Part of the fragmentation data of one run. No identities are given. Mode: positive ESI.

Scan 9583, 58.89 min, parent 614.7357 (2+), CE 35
<8% | 677.274 596.313 586.312 584.370 578.846 566.310 539.869 514.905 501.457 475.389 465.217 450.443 367.437 329.132 297.396
8-33% | 478.393 299.217
>33% | 597.424

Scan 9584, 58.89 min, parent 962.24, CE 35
8-33% | 929.886 785.961 767.324 660.453 614.891
>33% | 886.451 739.375 675.332 610.293 347.921

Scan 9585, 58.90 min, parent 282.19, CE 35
<8% | 264.217 222.068 218.168 125.069
8-33% | 236.166 219.210 202.170
>33% | 235.099

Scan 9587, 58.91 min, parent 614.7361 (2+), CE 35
<8% | 816.706 704.710 671.345 586.990 578.063 530.175 492.172 483.360 450.259 367.042 361.403 329.150 301.318
8-33% | 596.521 553.858 478.218 299.271
>33% | 597.493

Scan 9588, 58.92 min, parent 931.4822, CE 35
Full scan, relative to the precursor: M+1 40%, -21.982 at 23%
8-33% | 915.264 912.660 895.408 786.782 671.277
>33% | 914.513 913.426

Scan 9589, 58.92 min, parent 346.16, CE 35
<8% | 315.043 309.316 300.070 297.202 257.158 232.173 225.123
8-33% | 329.185 311.051 310.152
>33% | 328.216

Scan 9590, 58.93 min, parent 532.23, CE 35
8-33% | 522.973 488.102 476.311 449.174 435.336 374.391 357.182 190.175
>33% | 518.405 515.029 513.977 501.119 496.395 489.036 482.563 463.337 419.417 352.200

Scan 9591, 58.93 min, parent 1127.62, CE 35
8-33% | 1100.516 1086.250 807.048 800.876 729.313 711.536 646.511
>33% | 825.547 656.689 589.437

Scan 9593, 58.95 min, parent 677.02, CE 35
8-33% | 647.290 543.911
>33% | 659.160 658.440 644.348 640.438 636.037 623.070 596.317 595.421 589.327 585.479 568.256 507.390 452.295 432.362 381.322 271.152

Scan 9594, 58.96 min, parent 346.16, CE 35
<8% | 328.905 314.288 311.007 310.375 301.766 300.232 297.164 295.186 279.235 269.125 262.304 261.016 233.017 215.130 171.029
8-33% | 196.218
>33% | 328.055

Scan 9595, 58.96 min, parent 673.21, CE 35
8-33% | 608.538 496.600 482.159 466.515 433.035
>33% | 655.685 654.769 641.497 637.057 629.581 612.610 611.577 574.540 539.448 461.470 460.422 388.357 255.263

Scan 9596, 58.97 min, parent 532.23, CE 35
8-33% | 515.129 512.377 511.379 504.377 500.608 498.848 494.297 483.374 477.119 428.096 415.399 378.236 343.659 334.208 303.910
>33% | 523.101 514.287 447.360

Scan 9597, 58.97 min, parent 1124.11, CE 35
8-33% | 1079.443 1031.079 899.365 859.515 774.525 455.347
>33% | 1065.439 1037.641 905.869

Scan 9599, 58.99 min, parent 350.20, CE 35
<8% | 301.037 299.192 289.177 257.962
8-33% | 304.373
>33% | 332.323

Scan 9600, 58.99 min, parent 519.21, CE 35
8-33% | 510.862 503.124 475.486 474.367 471.497 457.308 442.401 398.302 387.764 369.009 347.185 292.022 257.272
>33% | 502.201 501.228 485.763 469.543 390.719

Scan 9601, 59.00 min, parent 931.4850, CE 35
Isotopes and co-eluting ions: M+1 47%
8-33% | 711.560 677.732
>33% | 916.699 914.644 913.641 890.945 877.093 872.362 869.759 815.512

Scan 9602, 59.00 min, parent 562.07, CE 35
8-33% | 527.357 516.013 486.820 477.326 466.121 456.235 447.928 411.226 368.780 328.218 234.868
>33% | 554.009 545.151 544.231 543.335 518.487 504.465 443.240

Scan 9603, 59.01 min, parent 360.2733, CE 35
<8% | 351.261 336.902 329.208 314.225 302.017 297.306 289.049 163.164 144.969
8-33% | 343.187 325.065 301.095 283.179 271.179 253.222 180.958
>33% | 342.227 324.191

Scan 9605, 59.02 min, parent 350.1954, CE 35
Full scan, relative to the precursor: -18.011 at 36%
<8% | 333.223 331.317 321.298
8-33% | 304.327
>33% | 332.250

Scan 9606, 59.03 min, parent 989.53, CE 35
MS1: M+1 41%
<8% | 858.986 852.343
8-33% | 957.740 944.370 942.857 910.326 870.727 845.207 768.438 761.945 759.402 750.405 564.267 366.314
>33% | 971.572 786.379 624.467 606.383

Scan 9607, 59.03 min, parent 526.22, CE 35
<8% | 523.872 516.831 509.498 491.203 489.568 465.407 377.720 345.196 343.726 332.141 327.286 314.246 260.278
8-33% | 508.536 507.717 375.190 329.344
>33% | 494.248

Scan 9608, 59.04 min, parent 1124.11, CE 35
8-33% | 1034.388 843.769
>33% | 1010.744

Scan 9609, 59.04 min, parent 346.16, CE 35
<8% | 331.233 329.167 318.112 310.818 304.987 304.116 232.184 223.196 199.240 193.250 182.116 170.109
8-33% | 327.331 296.719 196.026
>33% | 328.230

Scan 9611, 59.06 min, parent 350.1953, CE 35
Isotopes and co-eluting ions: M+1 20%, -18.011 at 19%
<8% | 332.952 306.311 287.329
>33% | 332.199

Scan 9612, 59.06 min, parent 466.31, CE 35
<8% | 435.431 434.191 419.878
>33% | 448.177 430.361

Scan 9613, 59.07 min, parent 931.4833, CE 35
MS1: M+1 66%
8-33% | 905.976 903.818 894.635 888.225 668.292 563.110 541.120 287.171
>33% | 913.172 892.464 885.006 874.552 842.478 766.394 624.498 603.331 275.106

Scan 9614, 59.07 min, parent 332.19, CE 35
<8% | 320.686 297.301 283.047 210.005 183.079 179.978
8-33% | 315.237 301.041 300.270 295.818 282.043 272.059 269.175 254.068 247.289
>33% | 314.324 229.239 201.084

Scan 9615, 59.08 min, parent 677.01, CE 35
8-33% | 656.774 648.374 627.135 613.565 612.116 597.096 565.984 531.337 499.966 498.428 490.321 478.402 413.157
>33% | 659.468 617.063 479.754

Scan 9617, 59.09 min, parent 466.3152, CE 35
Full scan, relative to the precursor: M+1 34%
<8% | 412.389
>33% | 448.188 430.319

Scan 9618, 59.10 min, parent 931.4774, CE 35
8-33% | 903.597 857.055 464.517
>33% | 913.391 894.630 887.698 877.238 839.160 834.415 705.693 653.395 355.906

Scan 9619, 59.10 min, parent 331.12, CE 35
<8% | 314.039
8-33% | 316.169 295.255 288.300 285.166 281.181 271.247 243.154 239.021 237.986 211.171 209.108 181.011 167.050
>33% | 313.207 299.183 253.043 225.144

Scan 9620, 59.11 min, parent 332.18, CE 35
<8% | 304.238 296.233 285.122 256.952 239.192 238.089 212.118 211.206
8-33% | 315.085 301.054 300.210 282.221 254.154 246.962 226.269
>33% | 314.056 229.074 201.112

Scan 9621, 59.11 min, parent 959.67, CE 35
8-33% | 942.285 917.022 784.458 779.038 736.254 595.985
>33% | 941.046 923.410 896.626 846.134 830.093 806.424 737.560 690.471 557.820

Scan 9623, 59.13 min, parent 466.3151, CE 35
<8% | 455.856 412.182 308.351
>33% | 448.218 430.307

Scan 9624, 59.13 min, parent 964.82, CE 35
8-33% | 922.277 920.785 908.674 904.348 640.256 491.235 460.766 347.062
>33% | 946.557 852.771 757.675 550.332

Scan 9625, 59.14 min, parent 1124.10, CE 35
8-33% | 968.688 868.569
>33% | 1069.630 1063.615 1008.823 996.856 990.389 959.363 896.486

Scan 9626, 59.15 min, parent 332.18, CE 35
<8% | 323.026 253.215 241.886 230.126 155.046
8-33% | 317.201 316.329 314.911 304.206 300.202 271.918 268.101 226.249 211.076 184.171
>33% | 314.110 229.070 201.078

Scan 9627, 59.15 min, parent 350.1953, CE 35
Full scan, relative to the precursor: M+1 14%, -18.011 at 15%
<8% | 321.269 315.946 315.139 306.355 291.146 277.203 275.240 263.206 220.120 213.174
8-33% | 304.353
>33% | 333.221

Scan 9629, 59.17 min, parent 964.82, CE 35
<8% | 900.135
8-33% | 896.184 878.669 867.561 845.298 750.813 683.953 608.298 405.835
>33% | 955.391 946.706 928.133 757.423 648.224 638.167 386.074

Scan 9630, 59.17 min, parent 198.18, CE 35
8-33% | 166.118 151.833 137.875 135.137 125.117 114.025 111.055 108.979 106.976 99.922 92.934 70.878
>33% | 179.997 128.042 120.938 96.995 95.003 82.938

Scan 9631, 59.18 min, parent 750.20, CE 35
8-33% | 714.357 713.730 705.285 662.805 602.575 583.632 570.039 521.193 510.347 507.524
>33% | 733.718 732.149 731.523 727.082 717.557 685.559 629.334 575.475

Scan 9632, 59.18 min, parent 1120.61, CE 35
>33% | 1088.345 1011.131 778.191 742.488

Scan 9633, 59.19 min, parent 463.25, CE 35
<8% | 454.856 453.699 449.379 448.396 445.977 432.236 431.242 427.079 418.165 417.370 399.022 385.215 353.218 283.267 247.071
8-33% | 445.122 332.374
>33% | 350.106

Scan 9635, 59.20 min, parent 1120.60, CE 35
8-33% | 937.492 682.253 561.018
>33% | 1068.812 1025.764

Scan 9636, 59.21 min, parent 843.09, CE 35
8-33% | 824.908 809.498 796.461 785.622 780.562 740.609 730.121 713.660 710.442 679.503 599.373 558.430 282.781
>33% | 823.792 811.204 806.486 641.811 453.200

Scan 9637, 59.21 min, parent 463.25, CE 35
<8% | 413.706 332.264
8-33% | 446.130 431.217 427.163 410.102 391.441 327.305 262.947
>33% | 445.025 350.039 312.847

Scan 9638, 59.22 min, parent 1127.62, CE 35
<8% | 1118.508
8-33% | 1065.112 493.170 356.128
>33% | 985.679 925.972

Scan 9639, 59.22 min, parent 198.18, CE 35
8-33% | 152.078 137.877 128.102 99.948 86.010
>33% | 181.196 180.011 170.052 125.053 121.042 114.029 111.017 106.933 96.898 95.036 92.980 80.957 69.022

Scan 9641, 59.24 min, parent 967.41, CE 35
8-33% | 656.161
>33% | 635.034 559.737 287.722

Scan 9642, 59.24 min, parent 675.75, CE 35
<8% | 637.150 430.084
8-33% | 644.812 642.202 632.469 631.531 589.070 587.034 533.279 492.303 478.534 460.330 341.834 306.135 213.182
>33% | 665.312 658.310 657.151

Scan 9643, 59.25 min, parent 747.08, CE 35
<8% | 641.294 566.287 337.228
8-33% | 702.550 685.447 665.515 594.880 581.505 525.120 479.663 462.175 461.315
>33% | 729.476 728.446 596.373 465.717

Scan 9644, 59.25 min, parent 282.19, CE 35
<8% | 264.124 236.070 218.229 153.093
8-33% | 234.233 219.201 202.090
>33% | 235.201

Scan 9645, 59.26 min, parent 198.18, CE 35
8-33% | 188.933 181.219 114.067 110.852 108.992 99.033 95.080 93.017 78.976
>33% | 179.995 163.116 157.005 121.070 106.898 100.066 96.866 80.933 66.963

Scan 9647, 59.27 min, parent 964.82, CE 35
8-33% | 933.404 896.352 856.727 783.590 740.985 728.666 613.584 408.045
>33% | 935.891 918.125 904.344 894.369 891.930 876.375 867.396 811.638 796.947 782.326

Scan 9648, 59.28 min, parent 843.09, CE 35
>33% | 827.277 814.734 810.462 713.456 709.075 678.889 671.598 419.136

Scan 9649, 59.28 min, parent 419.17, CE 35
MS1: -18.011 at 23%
8-33% | 409.665 405.413 404.377 397.824 389.245 383.208 373.375 369.251 355.739 352.396 350.669 347.324 293.167 248.825 219.089 155.985
>33% | 401.133 370.151

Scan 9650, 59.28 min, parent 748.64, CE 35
8-33% | 731.134 712.217 710.464 687.026 676.882 664.730 658.169 621.169 618.400 547.519 463.250 461.912 372.813 320.930
>33% | 730.168 716.359 597.270 401.298

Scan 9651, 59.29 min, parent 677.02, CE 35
8-33% | 580.261 552.142 507.440 477.198 444.419 435.006 385.445 337.017
>33% | 659.326 658.034 633.312 628.273 600.368 578.671 563.072 558.532 529.338 505.272

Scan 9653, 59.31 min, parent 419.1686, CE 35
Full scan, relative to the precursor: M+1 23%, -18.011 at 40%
8-33% | 409.290 404.194 392.362 391.158 384.091 383.312 373.383 370.431 365.811 355.398 354.778 352.215 351.247 338.243 327.292
>33% | 401.109 369.093 297.259

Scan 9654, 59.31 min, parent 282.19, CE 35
<8% | 264.253 218.171 217.073 202.080 153.057 152.092
8-33% | 236.285 234.258
>33% | 235.171 219.167

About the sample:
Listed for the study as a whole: food metagenome, blank sample
Mass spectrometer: LTQ-FT (Thermo Fisher Scientific)
This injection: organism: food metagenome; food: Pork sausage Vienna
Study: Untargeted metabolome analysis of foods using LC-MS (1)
